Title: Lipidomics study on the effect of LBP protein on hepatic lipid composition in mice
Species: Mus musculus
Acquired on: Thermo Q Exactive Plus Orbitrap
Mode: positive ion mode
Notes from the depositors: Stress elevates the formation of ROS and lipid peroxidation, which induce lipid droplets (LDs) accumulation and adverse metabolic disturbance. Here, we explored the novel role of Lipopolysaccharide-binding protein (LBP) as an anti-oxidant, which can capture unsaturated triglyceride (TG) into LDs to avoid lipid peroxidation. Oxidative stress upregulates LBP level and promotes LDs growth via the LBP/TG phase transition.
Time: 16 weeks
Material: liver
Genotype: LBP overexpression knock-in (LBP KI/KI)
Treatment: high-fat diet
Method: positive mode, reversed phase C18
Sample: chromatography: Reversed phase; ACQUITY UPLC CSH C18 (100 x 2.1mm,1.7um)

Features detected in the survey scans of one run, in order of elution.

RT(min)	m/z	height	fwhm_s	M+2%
9.91	229.1082	1.0e5	48	-
9.91	469.3547	1.0e5	18	-
9.91	540.4496	9.8e4	26	-
9.91	358.2601	9.0e4	30	-
9.91	654.5710	8.5e4	23	-
9.91	544.4594	8.1e4	25	-
9.91	315.2543	8.0e4	19	-
9.91	297.1709	7.6e4	26	-
9.91	387.3281	7.0e4	14	-
9.93	882.6010	4.7e5	7	-
9.93	986.5446	3.6e5	7	-
9.93	831.5798	1.7e5	8	-
9.93	278.2209	1.5e5	11	-
9.93	328.2485	1.3e5	32	-
9.93	556.4443	9.6e4	26	-
9.93	323.1867	8.4e4	14	-
9.93	227.2016	7.9e4	32	-
9.93	242.1218	7.8e4	28	-
9.93	239.1500	7.4e4	23	-
9.93	232.1555	7.3e4	18	-
9.93	283.2840	6.5e4	21	-
9.95	746.5137	1.1e6	7	-
9.95	798.6045	7.3e5	9	20
9.95	792.5567	7.2e5	7	-
9.95	632.5293	4.3e5	7	-
9.95	768.4972	3.4e5	7	-
9.95	343.1555	1.0e5	32	-
9.95	401.3435	9.3e4	23	-
9.98	790.5400	5.6e5	7	-
9.98	776.5247	4.7e5	7	-
9.98	744.5939	3.7e5	8	-
9.98	653.4583	2.9e5	4	-
9.98	798.5064	2.0e5	6	-
9.98	371.2810	1.1e5	30	-
9.98	255.1602	1.1e5	30	-
9.98	766.5796	8.0e4	6	-
10.00	703.4742	9.6e5	7	-
10.00	710.5768	2.1e5	7	-
10.00	880.8359	1.4e5	11	-
10.00	794.5112	1.1e5	7	-
10.00	280.0981	8.9e4	8	-
10.00	362.9276	7.8e4	8	-
10.00	522.6002	7.3e4	6	-
10.00	228.2697	6.5e4	6	-
10.02	682.5447	1.4e6	8	11
10.02	750.5463	8.5e5	10	14
10.02	295.9578	1.0e5	8	-
10.02	413.2682	1.0e5	8	-
10.02	424.8985	9.9e4	8	-
10.02	496.4234	8.9e4	8	-
10.02	372.8836	8.5e4	8	-
10.02	350.2557	7.2e4	22	-
10.02	366.8666	6.2e4	8	-
10.05	999.2953	1.0e6	6	54
10.05	998.2944	1.0e6	6	-
10.05	840.5789	8.6e5	10	12
10.05	764.5769	2.5e5	8	-
10.05	770.6096	2.4e5	7	-
10.05	862.5615	2.4e5	10	-
10.05	788.5897	2.0e5	6	-
10.05	216.9237	8.6e4	10	-
10.05	300.2181	6.0e4	7	-
10.07	876.5090	1.7e5	6	-
10.07	854.5232	1.4e5	5	-
10.07	312.2542	9.4e4	10	-
10.07	776.5633	8.3e4	7	-
10.07	614.4874	7.0e4	7	-
10.07	452.3969	6.8e4	7	-
10.07	759.2241	6.0e4	7	-
10.09	772.5290	1.3e6	7	18
10.09	757.0577	4.7e5	5	-
10.09	892.5304	4.4e5	7	-
10.09	605.5544	4.3e5	7	-
10.09	818.5267	3.6e5	7	-
10.09	814.5160	3.0e5	5	-
10.09	886.5138	2.2e5	5	-
10.09	834.4977	1.7e5	5	-
10.09	954.5031	1.4e5	5	-
10.09	207.1390	9.6e4	30	-
10.09	611.4680	8.6e4	7	-
10.09	295.1918	7.2e4	8	-
10.11	882.6117	4.7e5	7	-
10.11	887.5656	3.3e5	7	-
10.11	865.5844	2.5e5	5	-
10.11	909.5508	1.9e5	7	-
10.11	609.4564	1.4e5	11	-
10.11	685.4411	1.4e5	10	-
10.11	573.9028	7.7e4	11	-
10.14	918.5467	7.9e5	5	-
10.14	770.0646	7.6e5	5	-
10.14	820.5893	5.7e5	4	-
10.14	708.5151	2.8e5	8	-
10.14	876.8030	2.7e5	5	-
10.16	813.5533	8.9e5	7	-
10.16	840.5279	7.5e5	7	-
10.16	819.6379	7.2e5	5	-
10.16	399.7712	6.2e5	5	-
10.16	867.5478	5.6e5	4	-
10.16	912.5258	5.2e5	5	-
10.18	844.5414	1.3e6	7	28
10.18	1185.8627	8.4e5	5	-
10.18	860.5146	7.5e5	7	-
10.18	804.6267	7.4e5	5	-
10.18	822.0420	7.1e5	4	-
10.18	788.0504	6.8e5	4	-
10.18	880.5394	6.6e5	7	-
10.18	293.2122	3.8e5	53	-
10.20	760.2248	7.4e5	4	-
10.20	313.2385	4.4e5	72	-
10.22	768.5565	8.3e5	8	-
10.22	805.5696	5.6e5	7	-
10.22	353.2700	3.5e5	16	-
10.24	796.5858	1.6e6	7	-
10.24	1212.3767	1.5e6	5	-
10.24	1618.1773	8.9e5	7	-
10.24	1201.3826	6.0e5	5	-
10.24	838.5637	5.4e5	9	-
10.24	208.1435	4.7e5	6	-
10.24	1627.1359	4.3e5	7	-
10.24	628.5547	3.9e5	70	-
10.27	894.5571	9.7e5	6	-
10.27	818.5712	6.1e5	6	-
10.27	869.6550	4.9e5	6	-
10.29	858.6013	1.4e6	5	-
10.29	821.0876	9.0e5	4	-
10.29	424.7793	5.6e5	9	-
10.31	874.7890	1.1e6	4	-
10.31	790.5630	7.0e5	8	-
10.31	877.8060	6.5e5	5	-
10.31	968.5621	5.4e5	4	-
10.33	582.5116	1.8e5	5	-
10.35	587.4727	5.6e5	36	-
10.35	609.4560	3.2e5	8	-
10.35	220.9357	2.3e5	7	-
10.35	365.1070	2.1e5	5	-
10.35	632.5308	1.4e5	5	-
10.38	520.5114	1.2e6	5	-
10.38	679.4734	9.7e5	5	-
10.38	288.9231	5.2e5	5	-
10.38	226.9526	3.9e5	7	-
10.40	818.6111	3.2e5	6	-
10.40	249.1860	1.8e5	5	-
10.40	369.2650	1.2e5	7	-
10.42	866.5425	1.1e6	9	-
10.42	893.5619	7.4e5	9	-
10.42	845.6535	6.0e5	11	-
10.42	928.5379	5.1e5	8	-
10.42	821.0883	4.9e5	8	-
10.42	922.5665	2.6e5	9	-
10.42	796.0801	2.2e5	12	-
10.42	1012.5483	2.1e5	9	-
10.42	281.2121	1.7e5	7	-
10.44	805.5780	1.3e6	7	-
10.44	944.5624	9.0e5	9	33
10.44	839.5725	8.6e5	5	-
10.44	412.7791	8.1e5	8	-
10.44	814.0639	8.0e5	5	-
10.44	1235.8845	7.8e5	5	-
10.44	202.1431	7.4e5	7	-
10.44	907.5578	7.2e5	7	-
10.44	847.5550	7.0e5	7	-
10.44	906.5562	6.6e5	7	-
10.44	876.8050	6.2e5	11	-
10.44	886.5303	6.0e5	8	-
10.44	1663.1712	5.5e5	5	-
10.44	202.1490	5.0e5	7	-
10.44	954.5182	4.9e5	8	-
10.44	873.5641	3.6e5	7	-
10.44	892.5463	3.5e5	8	-
10.44	1618.1754	3.4e5	7	-
10.44	1013.5660	3.4e5	7	-
10.44	843.5882	3.4e5	5	-
10.44	202.3941	3.3e5	7	-
10.44	882.0516	2.9e5	7	-
10.44	1022.5060	2.7e5	8	-
10.44	1006.5334	2.7e5	8	-
10.44	255.1964	1.7e5	14	-
10.44	239.1652	1.5e5	44	-
10.44	270.2438	1.4e5	32	-
10.47	736.5464	1.3e6	7	-
10.47	723.5124	1.1e6	5	-
10.47	870.5550	9.0e5	9	30
10.47	830.6414	7.3e5	7	-
10.47	301.5488	6.9e5	7	-
10.47	796.5849	6.5e5	7	-
10.47	748.5886	4.3e5	8	-
10.47	726.4669	4.3e5	7	-
10.47	330.2650	2.6e5	30	-
10.47	271.1913	2.4e5	19	-
10.47	383.3191	2.2e5	9	-
10.47	536.1683	2.1e5	157	-
10.47	259.1551	1.9e5	22	-
10.49	848.6195	1.2e6	7	-
10.49	707.4939	1.1e6	8	-
10.49	701.4125	9.6e5	8	-
10.49	301.5407	7.8e5	11	-
10.49	868.5444	5.3e5	9	-
10.49	938.5445	4.7e5	9	-
10.49	844.6574	2.9e5	11	-
10.49	721.5113	2.5e5	9	-
10.49	275.2017	1.7e5	26	-
10.49	290.1611	1.6e5	113	-
10.49	209.1183	1.2e5	55	-
10.53	740.5239	1.4e6	7	-
10.53	613.4837	1.3e6	7	-
10.53	629.4572	4.7e5	5	-
10.53	663.5001	2.7e5	4	-
10.53	577.5213	2.5e5	10	-
10.53	280.0977	1.2e5	14	-
10.56	608.5281	1.2e6	12	-
10.56	1554.1528	7.3e5	7	47
10.56	1576.1386	4.3e5	5	56
10.56	868.4822	3.8e5	8	-
10.56	1486.0895	3.8e5	5	-
10.56	881.5149	3.8e5	11	-
10.56	828.4957	2.8e5	8	-
10.56	516.3927	2.0e5	61	-
10.56	763.5980	1.6e5	9	-
10.56	460.3656	1.4e5	114	-
10.56	225.1494	1.3e5	9	-
10.56	207.1388	1.3e5	14	-
10.56	223.1338	1.2e5	26	-
10.58	869.6777	1.4e6	7	17
10.58	855.6634	9.1e5	7	-
10.58	852.5098	5.6e5	8	-
10.58	1558.5877	5.5e5	5	-
10.58	1569.5779	4.2e5	5	-
10.58	1574.0525	3.7e5	7	-
10.58	215.1287	2.3e5	19	-
10.58	600.5237	2.0e5	302	-
10.58	236.1683	1.8e5	9	-
10.58	735.5770	1.7e5	11	-
10.58	867.4765	1.6e5	7	-
10.58	312.2264	1.3e5	22	-
10.58	532.3877	1.3e5	44	-
10.58	272.1506	1.3e5	165	-
10.58	1548.0967	1.3e5	5	-
10.58	263.2019	9.7e4	297	-
10.58	297.1707	8.6e4	14	-
10.60	774.6038	1.6e6	7	-
10.60	824.6198	1.3e6	7	-
10.60	1580.0680	1.1e6	7	60
10.60	820.6245	1.0e6	5	-
10.60	796.6244	8.6e5	7	-
10.60	733.6252	7.5e5	5	-
10.60	788.0328	5.8e5	7	-
10.60	874.4906	5.2e5	10	-
10.60	1182.8007	4.9e5	5	-
10.60	568.5686	4.0e5	5	-
10.60	822.4760	3.6e5	8	-
10.60	1580.5677	3.4e5	5	-
10.60	862.6382	3.4e5	5	-
10.60	1194.2895	2.5e5	5	-
10.60	632.5312	2.0e5	18	-
10.60	836.5333	1.8e5	7	-
10.60	283.2281	1.8e5	111	-
10.60	572.4910	1.7e5	12	-
10.60	1193.2862	1.7e5	5	-
10.60	255.1601	1.6e5	23	-
10.60	312.2543	1.2e5	57	-
10.60	225.1133	1.2e5	41	-
10.60	385.3386	1.1e5	34	-
10.60	204.1239	1.1e5	12	-
10.60	253.1810	1.0e5	11	-
10.60	227.2014	9.9e4	11	-
10.60	300.2182	9.7e4	46	-
10.60	505.3947	9.3e4	8	-
10.60	249.1496	7.9e4	12	-
10.60	205.1233	7.9e4	108	-
10.62	1602.0500	4.5e5	8	50
10.62	816.5535	4.4e5	7	-
10.62	890.4656	3.9e5	8	-
10.62	942.4787	2.2e5	8	-
10.62	858.5162	1.8e5	8	-
10.62	958.4514	1.8e5	9	-
10.62	932.4686	1.3e5	8	-
10.62	267.1603	1.3e5	68	-
10.62	258.0987	1.3e5	9	-
10.62	279.1967	1.2e5	12	-
10.62	626.5400	1.2e5	27	-
10.62	296.2594	8.1e4	11	-
10.65	852.8041	9.7e5	5	-
10.65	880.5092	7.5e5	11	-
10.65	824.7743	6.3e5	5	-
10.65	880.8353	5.8e5	5	-
10.65	718.5783	4.5e5	7	-
10.65	948.4959	2.4e5	11	-
10.65	882.5177	1.5e5	8	-
10.67	662.5753	3.6e5	7	-
10.67	617.5170	2.2e5	10	-
10.67	822.6394	2.1e5	10	-
10.67	701.4137	1.0e5	18	-
10.69	748.5895	5.2e5	7	-
10.69	609.4562	4.1e5	21	-
10.71	1482.9098	9.6e5	7	35
10.71	1504.8924	6.9e5	7	-
10.71	874.5766	3.1e5	7	-
10.71	1499.9366	1.9e5	5	-
10.71	508.5841	1.7e5	5	-
10.74	203.1518	1.4e6	7	-
10.74	835.1043	1.1e6	6	-
10.74	203.1578	8.7e5	7	-
10.74	203.4024	7.0e5	7	-
10.74	203.4085	4.4e5	7	-
10.74	892.5605	4.1e5	6	61
10.74	856.6572	3.8e5	7	-
10.74	970.5791	3.7e5	6	-
10.74	896.5723	3.6e5	6	-
10.74	919.5802	3.4e5	7	-
10.74	425.7873	3.1e5	6	-
10.74	912.5450	2.7e5	6	-
10.74	208.6471	2.6e5	7	-
10.74	1624.2334	2.3e5	6	-
10.74	823.6071	2.3e5	7	-
10.74	980.5359	2.0e5	6	-
10.74	208.6533	1.5e5	7	-
10.74	556.4447	1.2e5	97	-
10.74	772.5834	1.1e5	10	-
10.74	249.2225	8.8e4	51	-
10.74	263.1653	8.7e4	55	-
10.74	226.1812	8.5e4	36	-
10.76	871.6710	7.5e5	6	-
10.76	745.6250	7.2e5	7	-
10.76	794.6102	5.9e5	7	-
10.76	1157.2424	3.2e5	6	-
10.76	1167.7317	2.7e5	6	-
10.76	767.6070	2.5e5	7	-
10.76	1580.1671	2.1e5	11	-
10.76	1438.8836	2.1e5	6	-
10.76	1602.1466	1.5e5	6	-
10.76	208.8982	1.4e5	6	-
10.76	345.2650	1.4e5	34	-
10.76	656.5863	1.3e5	33	-
10.76	330.3018	1.1e5	168	-
10.76	225.2224	8.4e4	13	-
10.76	500.3971	8.2e4	12	-
10.76	243.0206	7.7e4	43	-
10.76	397.2967	7.6e4	39	-
10.78	876.8054	1.5e6	6	-
10.78	1473.9214	1.3e6	7	36
10.78	796.5862	9.7e5	7	-
10.78	835.2863	5.5e5	7	-
10.78	798.5447	4.3e5	7	-
10.78	880.8366	4.1e5	8	-
10.78	603.5377	4.1e5	7	-
10.78	747.9260	4.0e5	7	-
10.78	782.5134	4.0e5	6	-
10.78	1133.6995	3.4e5	6	-
10.78	824.7729	2.7e5	6	-
10.78	1494.8481	2.5e5	6	-
10.78	1500.8560	2.3e5	7	-
10.78	1501.9538	2.1e5	8	-
10.78	755.9120	1.8e5	6	-
10.78	918.4806	1.2e5	6	-
10.78	537.1692	9.0e4	15	-
10.78	351.2546	7.7e4	40	-
10.81	788.5219	1.5e6	8	-
10.81	752.5629	1.3e6	7	-
10.81	761.9248	8.5e5	8	-
10.81	806.5738	5.3e5	7	-
10.81	856.5101	4.4e5	8	-
10.81	845.6775	2.6e5	6	-
10.81	850.4934	2.5e5	6	-
10.81	1145.1934	2.3e5	6	-
10.81	828.5100	1.7e5	6	-
10.81	866.4643	1.5e5	7	-
10.81	239.1290	7.9e4	112	-
10.81	537.5383	7.8e4	17	-
10.81	260.1505	7.4e4	36	-
10.83	720.5944	1.4e6	7	11
10.83	846.6024	8.4e5	6	-
10.83	800.6206	7.2e5	8	-
10.83	452.4849	4.5e5	6	-
10.83	742.5765	3.5e5	6	-
10.83	540.5377	2.7e5	6	-
10.83	892.3024	2.5e5	6	-
10.83	822.6028	1.7e5	8	-
10.83	924.4961	1.3e5	7	-
10.83	350.2559	6.7e4	31	-
10.85	232.1170	1.3e5	305	-
10.88	613.4841	5.0e5	7	-
10.88	1253.8163	2.6e5	8	-
10.88	768.5933	2.5e5	7	-
10.88	1275.7988	1.8e5	6	-
10.88	350.8944	7.9e4	27	-
10.88	505.3951	6.2e4	29	-
10.88	980.2841	6.2e4	29	-
10.90	610.4595	7.5e4	27	-
10.92	686.5750	1.0e6	7	15
10.92	1073.3151	9.3e5	5	58
10.92	1072.3149	8.3e5	5	-
10.92	641.5177	2.5e5	5	-
10.92	1100.3299	2.3e5	5	-
10.92	1099.3255	1.9e5	5	-
10.92	731.4873	1.7e5	5	-
10.92	1237.8224	1.4e5	5	-
10.92	294.9405	7.4e4	25	-
10.92	246.1713	6.5e4	94	-
10.95	508.5846	4.1e5	7	-
10.95	430.9162	1.2e5	28	-
